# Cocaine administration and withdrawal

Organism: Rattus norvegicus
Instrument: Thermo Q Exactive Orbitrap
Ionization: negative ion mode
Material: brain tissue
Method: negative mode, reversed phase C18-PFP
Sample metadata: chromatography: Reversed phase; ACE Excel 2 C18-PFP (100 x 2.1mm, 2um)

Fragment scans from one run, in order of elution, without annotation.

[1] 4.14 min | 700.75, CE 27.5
635.28 (I=1); 669.82 (I=3); 675.72 (I=27); 676.43 (I=42); 679.68 (I=4); 680.38 (I=8); 684.79 (I=1); 686.07 (I=100); 687.33 (I=1)

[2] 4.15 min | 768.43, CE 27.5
346.99 (I=17); 605.16 (I=9); 635.33 (I=33); 651.34 (I=8); 669.67 (I=6); 674.62 (I=7); 684.89 (I=50); 694.21 (I=6); 695.33 (I=6); 723.15 (I=10); 725.31 (I=7); 748.50 (I=44); 749.33 (I=85); 750.37 (I=55); 751.56 (I=21); 752.63 (I=100); 756.62 (I=28); 758.03 (I=14)

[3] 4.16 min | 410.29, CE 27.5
127.89 (I=16); 129.06 (I=2); 281.22 (I=81); 282.23 (I=15); 366.30 (I=14); 367.31 (I=3); 392.18 (I=100); 393.16 (I=21)

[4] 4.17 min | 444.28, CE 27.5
127.90 (I=35); 146.04 (I=28); 253.11 (I=2); 271.16 (I=19); 272.27 (I=3); 296.23 (I=2); 299.17 (I=2); 314.25 (I=14); 315.19 (I=62); 316.26 (I=7); 354.33 (I=6); 355.32 (I=2); 382.32 (I=5); 400.28 (I=56); 401.34 (I=11); 414.43 (I=2); 426.21 (I=100); 427.31 (I=22)

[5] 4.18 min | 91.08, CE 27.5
58.95 (I=6); 70.99 (I=7); 88.99 (I=2); 90.91 (I=100)

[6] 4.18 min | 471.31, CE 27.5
294.20 (I=3); 321.21 (I=3); 339.28 (I=11); 340.38 (I=6); 352.25 (I=43); 353.38 (I=8); 356.27 (I=29); 357.29 (I=13); 396.23 (I=100); 397.27 (I=22); 409.33 (I=46); 410.44 (I=12); 414.46 (I=8); 427.32 (I=47); 428.41 (I=15); 452.30 (I=4); 453.38 (I=42); 454.32 (I=10)

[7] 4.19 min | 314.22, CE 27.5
116.08 (I=5); 129.06 (I=5); 140.09 (I=8); 177.19 (I=12); 184.17 (I=12); 185.09 (I=10); 246.98 (I=14); 250.98 (I=7); 269.18 (I=19); 269.91 (I=9); 271.05 (I=5); 272.97 (I=68); 283.27 (I=4); 284.17 (I=5); 295.19 (I=62); 296.15 (I=100); 297.16 (I=41); 298.04 (I=6)

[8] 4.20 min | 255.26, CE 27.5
121.21 (I=7); 124.14 (I=11); 160.95 (I=11); 174.92 (I=12); 193.04 (I=24); 195.33 (I=17); 211.12 (I=40); 219.25 (I=8); 224.22 (I=27); 225.28 (I=9); 227.26 (I=9); 233.01 (I=11); 236.15 (I=8); 237.01 (I=78); 237.97 (I=16); 239.92 (I=10); 241.04 (I=11); 255.15 (I=100)

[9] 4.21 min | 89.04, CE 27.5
88.89 (I=100)

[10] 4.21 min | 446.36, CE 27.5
128.05 (I=25); 141.02 (I=2); 146.06 (I=11); 272.26 (I=2); 273.24 (I=18); 274.24 (I=6); 316.49 (I=5); 317.30 (I=7); 318.25 (I=2); 383.60 (I=2); 384.37 (I=6); 385.19 (I=2); 401.42 (I=6); 402.31 (I=54); 403.30 (I=13); 406.99 (I=2); 428.15 (I=100); 429.23 (I=27)

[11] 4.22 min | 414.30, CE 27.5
277.22 (I=15); 278.32 (I=2); 321.29 (I=21); 322.31 (I=4); 326.34 (I=3); 334.42 (I=3); 338.29 (I=3); 339.26 (I=86); 340.20 (I=18); 352.30 (I=67); 353.34 (I=12); 357.22 (I=12); 358.50 (I=3); 370.25 (I=46); 371.24 (I=12); 378.14 (I=5); 396.25 (I=100); 397.24 (I=32)

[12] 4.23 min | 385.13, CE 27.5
285.31 (I=1); 297.05 (I=2); 299.16 (I=1); 305.07 (I=100); 306.07 (I=19); 310.20 (I=1); 313.12 (I=1); 322.09 (I=1); 331.19 (I=1); 340.07 (I=4); 341.35 (I=8); 342.28 (I=2); 349.14 (I=1); 354.42 (I=1); 358.58 (I=1); 366.37 (I=3); 367.31 (I=7); 368.23 (I=2)

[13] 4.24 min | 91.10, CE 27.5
58.97 (I=7); 70.93 (I=7); 88.85 (I=4); 90.94 (I=100)

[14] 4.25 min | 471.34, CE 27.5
321.27 (I=4); 334.49 (I=5); 339.29 (I=13); 340.19 (I=4); 352.36 (I=24); 353.21 (I=4); 356.37 (I=13); 357.34 (I=10); 396.36 (I=100); 397.27 (I=27); 409.32 (I=19); 410.45 (I=13); 414.44 (I=5); 426.18 (I=5); 427.27 (I=42); 428.21 (I=13); 453.30 (I=42); 454.33 (I=15)

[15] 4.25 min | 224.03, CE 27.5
73.94 (I=100); 103.02 (I=2); 143.08 (I=5); 152.08 (I=4); 178.84 (I=10); 180.11 (I=9); 180.97 (I=14); 183.00 (I=2); 194.97 (I=3); 197.02 (I=2); 199.12 (I=3); 201.65 (I=3); 204.12 (I=8); 205.07 (I=11); 205.95 (I=7); 207.36 (I=5); 208.28 (I=7); 224.15 (I=4)

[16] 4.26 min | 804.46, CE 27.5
724.95 (I=10); 734.79 (I=13); 744.96 (I=13); 763.48 (I=68); 767.20 (I=13); 769.78 (I=10); 773.38 (I=60); 774.19 (I=13); 779.49 (I=90); 780.24 (I=15); 782.92 (I=16); 783.57 (I=43); 784.21 (I=33); 785.04 (I=8); 788.01 (I=32); 789.20 (I=100); 789.95 (I=66); 794.00 (I=80)

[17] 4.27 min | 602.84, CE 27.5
584.23 (I=1); 586.17 (I=1); 591.90 (I=100)

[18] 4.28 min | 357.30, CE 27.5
277.22 (I=16); 278.32 (I=3); 295.01 (I=2); 312.48 (I=2); 313.25 (I=1); 321.23 (I=22); 322.41 (I=6); 339.21 (I=100); 340.28 (I=25)

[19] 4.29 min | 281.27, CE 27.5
263.09 (I=100); 264.13 (I=1)

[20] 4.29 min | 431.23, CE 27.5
159.09 (I=3); 160.01 (I=100); 161.04 (I=16); 170.05 (I=3); 214.03 (I=5); 288.22 (I=11); 303.36 (I=4); 304.17 (I=36); 305.14 (I=3); 322.33 (I=3); 325.00 (I=7); 326.10 (I=3); 387.08 (I=9); 391.24 (I=4); 399.15 (I=3); 412.27 (I=6); 413.12 (I=3); 414.25 (I=7)

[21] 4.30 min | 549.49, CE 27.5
233.21 (I=2); 305.31 (I=1); 386.28 (I=1); 415.28 (I=2); 463.37 (I=100); 464.54 (I=22); 487.35 (I=68); 488.47 (I=18); 505.29 (I=2); 506.43 (I=3); 531.31 (I=41); 532.38 (I=14)

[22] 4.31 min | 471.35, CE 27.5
321.15 (I=2); 334.56 (I=3); 339.32 (I=9); 352.34 (I=21); 353.37 (I=4); 356.41 (I=17); 357.35 (I=4); 396.33 (I=100); 397.28 (I=24); 409.29 (I=45); 410.40 (I=9); 414.57 (I=7); 427.23 (I=48); 428.30 (I=14); 436.58 (I=3); 452.10 (I=7); 453.25 (I=55); 454.31 (I=18)

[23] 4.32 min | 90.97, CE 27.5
58.93 (I=6); 70.99 (I=7); 74.97 (I=1); 88.93 (I=3); 90.95 (I=100)

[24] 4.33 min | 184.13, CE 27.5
68.87 (I=18); 88.95 (I=85); 97.10 (I=8); 114.98 (I=7); 119.07 (I=8); 123.03 (I=7); 125.19 (I=18); 138.84 (I=100); 140.06 (I=46); 140.98 (I=16); 142.99 (I=13); 151.81 (I=7); 153.16 (I=9); 155.10 (I=12); 156.28 (I=7); 165.10 (I=55); 166.38 (I=19); 167.18 (I=43)

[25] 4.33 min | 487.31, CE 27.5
323.25 (I=10); 333.28 (I=21); 345.30 (I=35); 361.38 (I=100); 365.40 (I=14); 380.44 (I=16); 383.41 (I=32); 397.19 (I=11); 401.29 (I=12); 442.02 (I=17); 443.07 (I=10); 446.48 (I=12); 451.44 (I=26); 465.09 (I=20); 468.35 (I=63); 469.17 (I=70); 470.04 (I=23); 471.61 (I=11)

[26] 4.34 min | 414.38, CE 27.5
277.28 (I=7); 321.28 (I=14); 322.39 (I=4); 334.32 (I=2); 339.31 (I=43); 340.35 (I=11); 352.33 (I=51); 353.30 (I=11); 355.20 (I=3); 357.31 (I=13); 358.40 (I=2); 369.42 (I=5); 370.36 (I=49); 371.36 (I=15); 378.22 (I=3); 395.25 (I=3); 396.34 (I=100); 397.30 (I=29)

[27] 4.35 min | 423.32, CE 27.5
153.92 (I=54); 166.86 (I=9); 307.14 (I=10); 317.78 (I=8); 334.52 (I=6); 346.03 (I=6); 360.40 (I=12); 378.19 (I=27); 379.22 (I=11); 380.18 (I=33); 382.32 (I=11); 391.31 (I=8); 392.12 (I=9); 393.20 (I=7); 404.81 (I=100); 405.97 (I=27); 407.06 (I=28); 423.09 (I=10)

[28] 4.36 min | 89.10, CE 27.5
88.92 (I=100)

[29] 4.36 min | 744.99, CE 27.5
307.17 (I=2); 491.14 (I=1); 537.15 (I=1); 601.78 (I=3); 667.30 (I=1); 697.10 (I=4); 697.94 (I=2); 699.32 (I=2); 700.03 (I=4); 703.68 (I=2); 715.61 (I=1); 719.27 (I=5); 726.28 (I=1); 729.20 (I=9); 733.61 (I=2); 734.31 (I=2); 734.98 (I=100); 735.98 (I=12)

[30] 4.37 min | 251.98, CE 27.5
97.22 (I=2); 98.07 (I=2); 124.51 (I=2); 125.94 (I=100); 126.99 (I=6); 178.12 (I=1); 189.04 (I=2); 190.09 (I=2); 192.87 (I=1); 205.68 (I=2); 206.92 (I=3); 219.87 (I=1); 222.91 (I=1); 233.05 (I=4); 234.16 (I=2); 241.76 (I=1)
